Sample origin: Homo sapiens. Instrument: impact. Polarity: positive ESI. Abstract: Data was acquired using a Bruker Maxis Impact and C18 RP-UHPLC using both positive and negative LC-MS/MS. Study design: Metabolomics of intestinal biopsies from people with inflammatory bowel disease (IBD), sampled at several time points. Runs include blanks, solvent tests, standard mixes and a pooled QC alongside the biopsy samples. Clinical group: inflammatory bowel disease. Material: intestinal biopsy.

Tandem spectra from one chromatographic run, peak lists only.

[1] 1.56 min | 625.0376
{"peak_list": {"622.031": 100, "623.033": 19, "540.007": 11, "558.018": 4, "477.990": 4, "475.994": 2, "393.972": 2}}

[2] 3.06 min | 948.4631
{"peak_list": {"316.114": 100, "387.152": 76, "227.066": 35, "948.466": 26, "288.120": 23, "317.117": 19, "245.076": 18, "301.151": 15, "486.222": 14, "388.153": 13, "258.111": 10, "129.103": 9, "298.102": 8, "133.061": 8}}

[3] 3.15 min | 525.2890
{"peak_list": {"525.288": 100, "187.108": 17, "129.104": 9, "120.081": 7, "169.097": 5, "70.067": 4, "104.054": 3, "86.098": 3, "141.102": 3, "84.046": 3, "339.240": 2, "159.080": 2, "188.109": 2, "110.071": 2}}

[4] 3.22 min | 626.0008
{"peak_list": {"623.034": 100, "624.034": 20, "622.030": 19, "541.009": 8, "540.006": 4, "477.988": 3, "559.021": 3, "478.995": 3}}

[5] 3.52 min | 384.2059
{"peak_list": {"384.209": 100, "381.693": 20, "382.212": 13}}

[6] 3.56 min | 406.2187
{"peak_list": {"406.218": 100, "403.713": 25, "133.085": 11, "120.083": 10, "403.213": 9, "233.073": 8, "277.098": 6, "251.082": 5, "189.044": 5, "174.073": 5, "89.060": 4, "240.117": 4}}

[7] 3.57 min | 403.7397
{"peak_list": {"133.086": 100, "381.194": 69, "89.059": 65, "233.072": 47, "120.079": 46, "277.096": 46, "321.121": 33, "359.185": 33, "218.097": 30, "144.078": 29, "177.114": 27, "207.055": 26, "251.082": 26, "145.018": 24}}

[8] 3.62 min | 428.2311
{"peak_list": {"428.232": 100, "425.224": 23, "425.723": 18, "89.061": 7, "144.081": 6, "426.226": 6, "403.216": 5, "133.086": 5, "233.071": 5, "177.113": 5, "251.081": 3, "277.097": 3, "129.102": 3, "221.141": 3}}

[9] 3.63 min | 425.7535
{"peak_list": {"133.085": 100, "89.060": 67, "251.079": 57, "403.210": 48, "262.126": 46, "144.078": 44, "177.112": 44, "403.708": 41, "196.087": 32, "240.110": 29, "183.078": 28, "277.095": 25, "152.060": 23}}

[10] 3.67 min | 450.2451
{"peak_list": {"450.244": 100, "447.237": 18, "447.739": 15, "133.086": 6, "177.113": 4, "448.742": 4, "448.241": 4, "89.059": 4, "144.077": 4, "425.223": 4, "120.080": 3, "251.081": 3, "218.095": 2, "277.098": 2}}

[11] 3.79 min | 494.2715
{"peak_list": {"494.270": 100, "491.257": 12, "491.766": 11, "177.111": 10, "129.104": 9, "133.087": 8, "89.061": 7, "144.078": 6, "102.069": 6}}

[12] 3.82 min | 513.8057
{"peak_list": {"133.085": 100, "89.061": 96, "177.115": 65, "144.079": 51, "166.090": 34, "221.140": 32, "491.762": 21, "233.072": 19, "124.082": 18, "110.073": 18, "434.219": 16, "188.102": 15, "277.093": 15, "131.073": 14}}

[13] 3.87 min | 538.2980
{"peak_list": {"538.297": 100, "133.087": 9, "535.289": 8, "535.792": 5, "89.060": 4, "536.287": 4, "177.112": 3, "221.135": 3, "124.082": 2, "144.076": 2}}

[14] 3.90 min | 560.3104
{"peak_list": {"560.310": 100, "557.303": 6, "133.086": 5, "557.804": 4, "144.078": 4, "558.303": 3, "89.061": 3, "177.114": 3, "166.091": 2, "221.139": 1, "188.104": 1, "129.103": 1, "240.113": 1, "558.803": 1}}

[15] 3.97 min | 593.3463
{"peak_list": {"133.086": 100, "89.061": 58, "177.113": 57, "144.080": 32, "221.141": 18, "166.090": 16, "155.099": 12, "102.069": 11, "146.095": 11, "188.101": 9, "80.056": 9, "124.082": 8, "175.098": 7, "232.132": 7}}

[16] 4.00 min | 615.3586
{"peak_list": {"133.086": 100, "177.112": 58, "89.060": 49, "144.078": 44, "102.068": 22, "124.081": 19, "166.090": 19, "221.139": 18, "155.099": 12, "188.104": 10, "134.090": 9, "131.070": 8, "199.124": 7, "201.126": 6}}

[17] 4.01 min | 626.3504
{"peak_list": {"623.033": 100, "626.350": 76, "624.035": 25, "541.012": 12, "133.085": 7, "623.340": 6, "144.077": 5, "622.028": 5, "559.022": 5, "177.113": 4, "623.844": 4, "540.008": 4, "542.015": 3, "478.992": 3}}

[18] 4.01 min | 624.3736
{"peak_list": {"622.030": 100, "540.007": 11, "477.990": 4, "558.018": 4, "475.995": 3, "393.972": 2, "455.989": 2}}

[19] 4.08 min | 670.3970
{"peak_list": {"133.087": 100, "89.061": 38, "177.112": 29, "124.080": 19, "102.067": 17, "155.101": 15, "146.096": 12, "87.046": 9, "144.076": 9, "80.056": 9, "131.070": 8, "166.090": 6, "667.366": 6, "668.376": 6}}

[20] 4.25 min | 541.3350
{"peak_list": {"133.086": 100, "89.060": 66, "177.112": 53, "124.081": 42, "102.069": 41, "144.079": 34, "80.055": 17, "221.140": 14, "146.094": 14, "134.089": 13, "87.046": 13, "155.102": 11, "481.263": 10, "525.290": 9}}

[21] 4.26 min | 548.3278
{"peak_list": {"133.086": 100, "89.061": 69, "124.082": 38, "102.068": 38, "177.113": 38, "80.056": 20, "146.095": 12, "73.031": 12, "144.077": 11, "87.046": 11, "131.069": 8, "155.100": 7, "221.140": 7, "111.073": 6}}

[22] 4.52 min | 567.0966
{"peak_list": {"133.086": 100, "89.060": 72, "102.068": 48, "124.081": 41, "177.113": 36, "80.055": 29, "146.095": 19, "73.030": 17, "87.045": 14, "58.044": 12, "155.099": 11, "144.079": 11, "166.092": 7, "221.140": 7}}

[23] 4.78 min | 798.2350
{"peak_list": {"133.087": 100, "89.061": 58, "124.082": 47, "102.069": 47, "177.113": 45, "146.094": 30, "155.099": 25, "168.108": 15, "87.045": 13, "221.140": 11, "80.056": 10, "117.090": 9, "144.077": 7, "159.104": 7}}

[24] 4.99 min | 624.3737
{"peak_list": {"622.030": 100, "540.007": 11, "477.990": 4, "558.019": 4, "393.971": 2, "475.995": 2, "455.988": 2}}

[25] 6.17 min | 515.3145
{"peak_list": {"459.249": 100, "104.108": 45, "313.274": 27, "460.253": 14, "146.982": 14, "478.331": 13, "515.315": 7, "485.778": 6, "184.073": 5, "86.097": 4, "314.278": 4, "449.198": 4, "479.333": 4, "478.261": 4}}

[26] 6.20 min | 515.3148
{"peak_list": {"459.250": 100, "104.107": 43, "313.275": 28, "146.982": 17, "460.252": 14, "478.330": 8, "184.073": 6, "479.329": 5, "86.097": 5, "449.197": 4, "478.261": 4, "314.276": 4, "180.957": 3, "515.310": 3}}

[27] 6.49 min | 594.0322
{"peak_list": {"133.086": 100, "184.072": 96, "166.090": 68, "102.067": 53, "89.061": 51, "144.078": 46, "495.251": 45, "146.094": 43, "247.205": 43, "124.078": 37, "451.233": 35, "121.063": 33, "313.160": 28}}

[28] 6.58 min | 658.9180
{"peak_list": {"133.086": 100, "177.112": 56, "291.233": 39, "247.204": 34, "144.078": 34, "451.234": 29, "89.060": 28, "407.205": 26, "80.055": 23, "102.069": 21, "121.067": 16}}

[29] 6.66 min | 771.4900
{"peak_list": {"771.487": 100, "133.087": 4}}

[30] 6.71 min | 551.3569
{"peak_list": {"551.359": 100, "184.074": 8, "367.322": 5, "495.249": 4, "133.083": 3, "449.203": 3}}

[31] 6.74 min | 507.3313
{"peak_list": {"507.331": 100, "240.957": 11, "367.321": 7, "202.942": 4, "368.326": 4}}

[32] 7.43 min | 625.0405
{"peak_list": {"622.030": 100, "623.033": 17, "540.007": 11, "477.990": 4, "558.015": 4, "475.994": 2, "455.988": 2}}

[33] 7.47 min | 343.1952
{"peak_list": {"343.195": 100, "341.264": 4, "263.094": 4, "211.058": 4, "183.033": 3, "71.952": 3, "202.055": 3, "193.060": 2}}

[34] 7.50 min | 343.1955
{"peak_list": {"343.196": 100, "211.066": 7, "193.055": 5, "337.206": 3, "205.053": 3, "128.986": 3}}

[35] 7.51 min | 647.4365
{"peak_list": {"343.195": 100, "361.206": 19, "344.199": 19, "349.209": 13, "645.415": 7, "325.209": 5, "645.356": 4, "345.203": 4, "365.184": 3, "133.085": 3, "327.223": 3, "362.202": 2, "647.428": 2, "350.219": 2}}

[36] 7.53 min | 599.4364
{"peak_list": {"337.204": 100, "319.196": 46, "338.208": 34, "320.196": 10, "597.313": 9, "355.216": 9, "339.210": 4, "596.330": 4}}

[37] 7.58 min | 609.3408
{"peak_list": {"609.341": 100}}

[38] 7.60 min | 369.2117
{"peak_list": {"369.211": 100, "251.099": 6, "276.485": 6, "279.473": 6}}

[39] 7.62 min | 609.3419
{"peak_list": {"609.341": 100, "177.112": 4, "144.077": 4, "124.080": 3}}

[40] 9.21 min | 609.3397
{"peak_list": {"609.341": 100, "607.325": 2}}

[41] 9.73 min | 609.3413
{"peak_list": {"609.341": 100, "607.327": 2, "283.268": 2}}

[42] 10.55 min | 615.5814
{"peak_list": {"615.580": 100, "613.345": 14}}

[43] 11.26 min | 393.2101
{"peak_list": {"393.210": 100, "391.206": 35, "158.966": 7, "90.977": 5}}

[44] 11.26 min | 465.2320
{"peak_list": {"465.230": 100, "463.218": 14, "462.227": 10, "158.966": 10, "463.297": 7}}

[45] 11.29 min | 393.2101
{"peak_list": {"393.211": 100, "391.206": 23, "158.961": 5, "90.976": 5}}

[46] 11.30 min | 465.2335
{"peak_list": {"465.232": 100, "462.228": 14, "158.964": 13, "463.215": 10, "463.302": 5}}

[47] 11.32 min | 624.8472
{"peak_list": {"622.030": 100, "623.033": 17, "540.008": 11, "477.991": 4, "558.016": 3, "475.995": 3, "393.975": 2}}

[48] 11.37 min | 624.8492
{"peak_list": {"622.031": 100, "623.032": 16, "540.007": 10, "477.993": 4, "558.014": 4, "413.979": 3, "475.995": 3, "455.988": 2, "393.974": 2}}

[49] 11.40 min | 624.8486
{"peak_list": {"622.030": 100, "623.032": 17, "540.007": 12, "477.986": 4, "558.016": 3, "393.975": 3}}

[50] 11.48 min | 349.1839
{"peak_list": {"349.183": 100, "347.170": 15, "268.064": 5}}

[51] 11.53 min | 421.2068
{"peak_list": {"421.204": 100, "158.965": 11, "80.948": 11, "90.977": 8, "216.923": 7, "419.216": 5}}

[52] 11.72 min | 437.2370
{"peak_list": {"437.237": 100, "435.220": 13}}

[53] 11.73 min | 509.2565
{"peak_list": {"509.257": 100, "507.266": 7, "463.252": 7, "507.209": 6, "158.962": 6, "506.252": 5}}

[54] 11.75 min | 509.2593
{"peak_list": {"509.257": 100, "507.252": 8}}

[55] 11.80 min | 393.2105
{"peak_list": {"393.211": 100, "391.206": 23, "90.980": 4, "158.964": 3}}

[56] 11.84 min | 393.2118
{"peak_list": {"393.211": 100, "391.208": 16, "158.966": 7, "391.171": 4}}

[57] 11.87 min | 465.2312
{"peak_list": {"465.231": 100, "158.965": 10, "90.977": 7, "462.234": 6, "463.213": 5, "463.302": 5}}

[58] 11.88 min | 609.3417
{"peak_list": {"609.341": 100, "607.330": 1, "90.976": 1}}

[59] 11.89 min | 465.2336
{"peak_list": {"465.231": 100, "158.964": 11, "462.230": 8, "226.952": 7, "90.978": 6, "463.206": 4}}

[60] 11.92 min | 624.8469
{"peak_list": {"622.031": 100, "623.033": 16, "540.009": 11, "558.013": 5, "477.993": 4, "216.925": 3, "226.954": 2, "158.965": 2}}

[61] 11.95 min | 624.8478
{"peak_list": {"622.028": 100, "623.032": 17, "540.007": 10, "477.988": 5, "226.953": 4, "558.019": 4, "158.964": 3, "455.988": 3, "216.921": 3, "475.985": 2, "541.008": 2, "393.971": 2}}

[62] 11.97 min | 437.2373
{"peak_list": {"437.236": 100, "435.221": 17, "90.979": 4}}

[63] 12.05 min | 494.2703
{"peak_list": {"494.272": 100, "437.236": 8, "80.950": 7, "158.964": 5}}

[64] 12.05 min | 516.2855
{"peak_list": {"516.283": 100, "450.745": 8, "158.967": 8, "450.244": 5, "133.083": 5, "177.111": 5}}

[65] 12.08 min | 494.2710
{"peak_list": {"494.271": 100, "89.060": 5, "90.978": 5}}

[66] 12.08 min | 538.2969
{"peak_list": {"538.298": 100, "536.619": 9, "282.278": 9, "472.258": 7, "144.072": 4, "89.062": 4, "90.977": 3, "216.923": 3, "80.948": 3}}

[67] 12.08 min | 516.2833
{"peak_list": {"516.284": 100, "177.113": 4}}

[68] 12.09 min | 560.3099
{"peak_list": {"560.310": 100, "494.270": 4, "158.963": 2, "537.625": 2, "494.766": 2, "144.078": 2, "530.288": 2}}

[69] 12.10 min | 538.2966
{"peak_list": {"538.297": 100, "536.616": 5, "536.293": 5, "282.283": 4, "80.949": 3, "216.922": 3, "208.891": 2, "89.061": 2, "166.091": 2, "493.265": 2, "281.298": 2, "481.259": 2}}

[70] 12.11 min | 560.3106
{"peak_list": {"560.310": 100, "494.271": 4, "537.624": 4, "537.289": 4, "557.639": 3, "133.086": 3, "537.953": 2, "221.141": 2, "158.963": 2, "89.060": 2, "557.305": 2, "144.077": 2, "494.774": 1, "242.845": 1}}

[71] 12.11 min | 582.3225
{"peak_list": {"582.323": 100, "580.652": 4, "580.313": 4, "516.284": 3, "537.624": 3, "133.086": 2, "537.291": 2, "166.089": 2, "144.079": 1, "579.670": 1, "158.963": 1, "205.113": 1, "188.104": 1, "537.953": 1}}

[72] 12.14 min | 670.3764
{"peak_list": {"670.375": 100, "625.342": 14, "668.867": 11, "625.675": 10, "645.364": 10, "645.694": 10, "626.009": 7, "646.029": 7, "601.673": 6, "133.087": 6, "668.699": 6, "144.079": 5, "601.335": 5, "636.099": 4}}

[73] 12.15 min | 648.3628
{"peak_list": {"645.362": 100, "645.697": 89, "646.030": 55, "648.363": 32, "601.334": 31, "601.670": 25, "646.367": 21, "602.006": 14, "646.849": 12, "630.686": 11, "646.697": 10, "629.099": 9, "625.344": 8, "618.090": 7}}
